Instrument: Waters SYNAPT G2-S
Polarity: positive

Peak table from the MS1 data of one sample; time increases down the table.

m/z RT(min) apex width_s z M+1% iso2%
790.5863 19.60 5.3e2 37 - - -
509.3585 19.60 5.0e2 46 - - -
635.4071 19.60 4.8e2 124 - - -
151.0970 19.60 4.7e2 71 - - -
828.5140 19.60 4.0e2 54 - - -
781.1469 19.66 1.9e3 95 - - -
309.2167 19.66 1.5e3 222 - - -
250.1922 19.66 9.3e2 49 - - -
552.6346 19.66 7.5e2 53 - - -
429.2448 19.66 6.5e2 16 - - -
688.5180 19.66 6.0e2 58 - - -
685.4315 19.66 6.0e2 36 - - -
188.1287 19.66 5.4e2 103 - - -
149.0603 19.66 5.2e2 139 - - -
784.4878 19.66 5.0e2 70 - - -
348.1581 19.66 4.3e2 54 - - -
240.2069 19.66 4.3e2 29 - - -
334.6921 19.66 3.8e2 32 - - -
722.5071 19.74 4.8e3 420 - - -
277.1909 19.74 8.3e2 100 - - -
224.1287 19.74 7.9e2 149 - - -
184.1697 19.74 5.7e2 222 - - -
389.3962 19.74 5.3e2 107 - - -
119.0877 19.74 5.0e2 49 - - -
335.1670 19.74 5.0e2 37 - - -
794.7192 19.74 4.8e2 70 - - -
429.3171 19.74 4.7e2 53 - - -
154.1227 19.74 4.3e2 49 - - -
577.1258 19.74 4.3e2 58 - - -
214.1544 19.74 3.9e2 37 - - -
496.4166 19.74 3.8e2 25 - - -
320.2943 19.80 8.9e2 83 - - -
427.3880 19.80 8.8e2 168 - - -
256.2636 19.80 6.1e2 65 - - -
212.2009 19.80 5.7e2 107 - - -
228.2690 19.80 3.7e2 37 - - -
788.5992 19.86 8.1e2 78 - - -
182.1724 19.86 7.6e2 178 - - -
343.0735 19.86 7.3e2 346 - - -
465.3448 19.86 6.6e2 54 - - -
246.7845 19.86 6.5e2 210 - - -
158.1541 19.86 5.8e2 58 - - -
165.1386 19.86 4.1e2 32 - - -
272.2581 19.86 4.0e2 37 - - -
195.1572 19.94 1.0e3 247 - - -
429.2367 19.94 9.4e2 20 - - -
702.4116 19.94 6.6e2 58 - - -
244.7873 19.94 5.7e2 156 - - -
669.6173 19.94 5.6e2 58 - - -
264.1950 19.94 5.4e2 82 - - -
456.6012 19.94 5.0e2 103 - - -
773.5707 19.94 3.8e2 42 - - -
780.1509 20.00 1.8e3 58 - - -
470.5787 20.00 6.7e2 226 - - -
818.6767 20.00 6.6e2 41 - - -
839.6247 20.00 4.7e2 34 - - -
631.1106 20.08 9.5e2 110 - - -
417.0325 20.08 8.8e2 98 - - -
519.1359 20.08 7.4e2 156 - - -
313.3209 20.08 6.7e2 82 - - -
452.6051 20.08 6.2e2 79 - - -
453.2163 20.08 5.9e2 34 - - -
429.2903 20.08 5.4e2 41 - - -
367.1536 20.08 5.0e2 44 - - -
291.9942 20.08 4.9e2 32 - - -
633.1132 20.08 3.8e2 34 - - -
351.1390 20.08 3.5e2 29 - - -
723.5018 20.14 1.1e3 71 - - -
685.4371 20.14 1.0e3 29 - - -
585.2821 20.14 8.5e2 58 - - -
796.7339 20.14 5.7e2 115 - - -
810.7514 20.14 5.2e2 44 - - -
194.1182 20.14 4.2e2 37 - - -
498.2389 20.14 3.8e2 32 - - -
312.3617 20.22 1.1e3 326 - - -
621.3976 20.22 9.8e2 53 - - -
787.6046 20.22 8.5e2 86 - - -
237.1596 20.22 8.3e2 90 - - -
813.6156 20.22 7.2e2 49 1 59 -
845.6831 20.22 6.9e2 44 - - -
166.1341 20.22 6.4e2 136 - - -
304.7417 20.22 6.2e2 207 - - -
479.6257 20.22 5.1e2 128 - - -
111.0918 20.28 1.5e3 107 - - -
322.2119 20.28 9.9e2 181 - - -
665.4172 20.28 7.6e2 102 - - -
803.6341 20.28 5.1e2 65 - - -
561.3687 20.28 5.0e2 32 - - -
760.5748 20.28 4.9e2 32 - - -
405.2241 20.28 4.5e2 49 - - -
290.1730 20.28 3.9e2 32 - - -
320.7161 20.34 1.3e3 214 - - -
607.3873 20.34 8.6e2 115 - - -
512.4122 20.34 6.9e2 66 - - -
403.3594 20.34 6.1e2 74 - - -
787.6184 20.34 4.8e2 46 - - -
299.1619 20.34 4.5e2 61 - - -
162.0907 20.34 4.4e2 20 - - -
459.3076 20.34 4.2e2 46 - - -
804.6623 20.34 3.7e2 34 - - -
129.1024 20.42 7.8e2 41 - - -
318.7191 20.42 7.0e2 193 - - -
732.5447 20.42 6.6e2 29 - - -
607.3933 20.42 5.9e2 25 - - -
284.1366 20.42 5.9e2 78 - - -
835.5888 20.42 5.8e2 66 - - -
564.3595 20.42 5.0e2 58 - - -
460.4777 20.42 4.4e2 24 - - -
717.3649 20.42 4.4e2 32 - - -
120.1020 20.42 3.4e2 37 - - -
663.4454 20.48 3.0e3 20 - - -
763.2273 20.48 7.5e2 37 - - -
318.2787 20.48 6.7e2 107 - - -
693.4473 20.48 5.7e2 62 - - -
366.4092 20.48 5.3e2 46 - - -
436.6334 20.48 4.9e2 71 - - -
399.3601 20.48 4.8e2 54 - - -
516.5412 20.48 4.7e2 74 - - -
329.1945 20.48 4.1e2 71 - - -
719.5182 20.48 3.7e2 49 - - -
813.6340 20.56 6.2e2 93 - - -
815.6555 20.56 6.1e2 46 - - -
465.3415 20.56 5.9e2 37 - - -
357.2386 20.56 4.6e2 58 - - -
658.5052 20.56 4.5e2 29 - - -
655.3786 20.56 4.3e2 58 - - -
355.2182 20.56 4.1e2 61 - - -
827.6409 20.56 4.1e2 54 - - -
584.4692 20.56 4.0e2 29 - - -
445.2912 20.62 7.0e2 54 - - -
605.3952 20.62 6.5e2 132 - - -
468.5802 20.62 6.4e2 214 - - -
298.3468 20.62 6.3e2 181 - - -
551.4971 20.62 5.4e2 29 - - -
549.4851 20.62 4.9e2 49 - - -
790.5965 20.62 4.2e2 37 - - -
302.7457 20.62 4.0e2 54 - - -
343.2962 20.70 1.2e3 144 - - -
294.2088 20.70 1.0e3 44 - - -
416.0341 20.70 6.8e2 83 - - -
702.4099 20.70 6.2e2 29 - - -
325.3283 20.70 5.9e2 132 - - -
365.2763 20.70 5.2e2 49 - - -
328.2072 20.70 4.3e2 66 - - -
374.3434 20.76 8.1e2 61 - - -
454.6045 20.76 7.4e2 156 - - -
707.1367 20.76 7.1e2 61 - - -
753.4763 20.76 5.8e2 152 - - -
323.1989 20.76 5.6e2 49 - - -
500.1540 20.76 5.1e2 34 - - -
370.3859 20.76 4.5e2 91 - - -
614.4819 20.76 4.3e2 37 - - -
437.2026 20.76 4.0e2 34 - - -
761.5729 20.76 3.7e2 46 - - -
775.5914 20.76 3.4e2 20 - - -
761.2116 20.82 3.6e3 20 - - -
104.1072 20.82 1.7e3 70 - - -
843.6862 20.82 1.2e3 61 - - -
789.6325 20.82 6.5e2 41 - - -
703.4212 20.82 5.3e2 41 - - -
632.1131 20.82 5.2e2 46 - - -
792.6736 20.82 5.1e2 41 1 77 -
523.6032 20.82 5.1e2 32 - - -
720.5207 20.82 4.6e2 58 - - -
116.8914 20.82 4.2e2 24 - - -
617.4356 20.82 4.0e2 29 - - -
706.4975 20.82 3.9e2 61 - - -
750.5602 20.90 1.1e3 29 1 42 -
517.3452 20.90 6.8e2 32 - - -
709.4477 20.90 6.7e2 124 - - -
473.3193 20.90 6.6e2 93 - - -
591.3834 20.90 6.1e2 62 - - -
338.6878 20.90 5.7e2 61 - - -
477.2978 20.90 4.5e2 32 - - -
331.1508 20.90 4.5e2 29 - - -
289.7769 20.90 4.2e2 54 - - -
696.4394 20.90 4.1e2 32 - - -
439.1938 20.96 1.0e3 136 - - -
846.6991 20.96 8.7e2 74 - - -
322.7137 20.96 7.3e2 215 - - -
649.4208 20.96 6.9e2 70 - - -
527.2425 20.96 6.8e2 41 - - -
831.6669 20.96 6.8e2 53 - - -
411.1845 20.96 6.5e2 37 - - -
498.2392 20.96 6.0e2 17 - - -
717.3699 20.96 6.0e2 44 - - -
669.6221 20.96 4.5e2 29 - - -
266.1955 21.04 7.1e2 66 - - -
629.3113 21.10 1.0e3 107 - - -
520.1388 21.10 4.7e2 24 - - -
663.4604 21.18 1.7e3 34 - - -
781.1600 21.18 6.6e2 46 - - -
335.3412 21.18 6.2e2 29 - - -
184.1689 21.18 5.6e2 79 - - -
679.4361 21.18 5.3e2 70 - - -
213.8473 21.18 5.1e2 115 - - -
371.1064 21.18 5.0e2 20 - - -
162.8994 21.18 4.5e2 115 - - -
399.3563 21.18 4.4e2 41 - - -
789.6418 21.18 4.3e2 29 - - -
